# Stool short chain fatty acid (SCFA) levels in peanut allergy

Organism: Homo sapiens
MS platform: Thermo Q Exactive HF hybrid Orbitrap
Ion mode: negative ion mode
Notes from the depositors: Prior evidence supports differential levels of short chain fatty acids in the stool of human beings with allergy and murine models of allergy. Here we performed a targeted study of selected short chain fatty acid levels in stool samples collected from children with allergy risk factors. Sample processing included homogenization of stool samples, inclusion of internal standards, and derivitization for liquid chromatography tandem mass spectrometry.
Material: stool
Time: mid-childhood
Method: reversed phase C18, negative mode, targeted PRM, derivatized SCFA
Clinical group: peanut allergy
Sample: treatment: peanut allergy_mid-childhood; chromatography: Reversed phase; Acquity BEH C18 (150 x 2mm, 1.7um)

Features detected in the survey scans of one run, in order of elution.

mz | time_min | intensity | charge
189.053 | 9.47 | 6.2e3 | -
351.901 | 9.47 | 6.0e3 | -
182.900 | 9.47 | 6.0e3 | -
277.877 | 9.47 | 1.2e4 | -
227.129 | 9.47 | 9.5e3 | -
155.046 | 9.47 | 8.2e3 | -
207.878 | 9.47 | 5.9e3 | -
169.086 | 9.47 | 5.9e3 | -
210.930 | 9.47 | 5.7e3 | -
482.878 | 9.47 | 5.2e3 | -
377.274 | 9.48 | 6.3e3 | -
177.952 | 9.48 | 5.6e3 | -
157.050 | 9.48 | 9.5e3 | -
159.102 | 9.48 | 8.1e3 | -
376.014 | 9.49 | 1.4e4 | -
204.966 | 9.50 | 1.6e4 | -
250.145 | 9.50 | 1.4e4 | -
303.116 | 9.50 | 2.3e4 | -
174.996 | 9.50 | 2.2e4 | -
382.051 | 9.51 | 2.2e4 | -
218.963 | 9.51 | 2.1e4 | -
333.106 | 9.51 | 2.0e4 | -
286.126 | 9.52 | 1.9e4 | -
291.137 | 9.52 | 1.6e4 | -
196.117 | 9.53 | 2.5e4 | -
388.875 | 9.53 | 2.2e4 | -
409.036 | 9.53 | 1.9e4 | -
254.917 | 9.53 | 1.8e4 | -
180.929 | 9.53 | 1.5e4 | -
174.914 | 9.55 | 2.4e4 | -
394.977 | 9.55 | 2.0e4 | -
197.940 | 9.55 | 1.8e4 | -
252.924 | 9.57 | 2.7e4 | -
192.932 | 9.57 | 7.1e3 | -
384.863 | 9.57 | 8.5e3 | -
228.964 | 9.57 | 6.4e3 | -
192.971 | 9.57 | 5.5e3 | -
312.137 | 9.58 | 9.2e3 | -
324.859 | 9.58 | 6.8e3 | -
214.019 | 9.58 | 5.2e3 | -
210.929 | 9.58 | 6.3e3 | -
227.129 | 9.59 | 1.3e4 | -
266.131 | 9.59 | 8.5e3 | -
267.887 | 9.59 | 5.6e3 | -
226.900 | 9.59 | 5.0e3 | -
242.176 | 9.59 | 7.8e3 | -
259.920 | 9.59 | 7.1e3 | -
194.966 | 9.59 | 5.4e3 | -
174.997 | 9.60 | 2.0e4 | -
181.016 | 9.60 | 1.0e4 | -
421.091 | 9.60 | 6.4e3 | -
482.878 | 9.60 | 5.5e3 | -
489.831 | 9.60 | 5.0e3 | -
354.896 | 9.60 | 5.1e3 | -
321.943 | 9.61 | 6.2e3 | -
226.928 | 9.61 | 5.6e3 | -
220.913 | 9.61 | 5.0e3 | -
239.056 | 9.61 | 9.9e3 | -
199.899 | 9.61 | 9.3e3 | -
294.986 | 9.61 | 9.3e3 | -
256.938 | 9.61 | 5.7e3 | -
284.932 | 9.62 | 5.7e3 | -
230.900 | 9.62 | 5.6e3 | -
168.905 | 9.62 | 5.4e3 | -
200.919 | 9.62 | 5.1e3 | -
197.923 | 9.62 | 5.1e3 | -
318.062 | 9.62 | 8.1e3 | -
239.015 | 9.62 | 5.3e3 | -
174.997 | 9.63 | 1.8e4 | -
219.863 | 9.63 | 6.2e3 | -
171.980 | 9.64 | 1.2e4 | -
489.872 | 9.64 | 5.5e3 | -
308.157 | 9.64 | 1.2e4 | -
322.905 | 9.64 | 6.1e3 | -
464.880 | 9.65 | 5.9e3 | -
241.892 | 9.66 | 6.3e3 | -
362.942 | 9.66 | 5.9e3 | -
171.019 | 9.66 | 5.7e3 | -
339.912 | 9.66 | 8.8e3 | -
183.913 | 9.66 | 5.3e3 | -
181.016 | 9.67 | 1.0e4 | -
237.077 | 9.67 | 7.3e3 | -
231.956 | 9.67 | 5.5e3 | -
243.010 | 9.67 | 5.4e3 | -
295.906 | 9.68 | 6.3e3 | -
366.888 | 9.68 | 6.3e3 | -
421.843 | 9.68 | 5.3e3 | -
168.920 | 9.68 | 5.2e3 | -
309.100 | 9.69 | 1.2e4 | -
381.089 | 9.69 | 8.1e3 | -
478.107 | 9.69 | 5.2e3 | -
315.074 | 9.70 | 1.4e4 | -
336.157 | 9.70 | 6.7e3 | -
300.920 | 9.70 | 5.2e3 | -
476.110 | 9.70 | 1.6e4 | -
179.981 | 9.70 | 4.9e3 | -
207.878 | 9.71 | 5.5e3 | -
339.911 | 9.71 | 8.3e3 | -
343.894 | 9.71 | 5.9e3 | -
415.868 | 9.72 | 6.3e3 | -
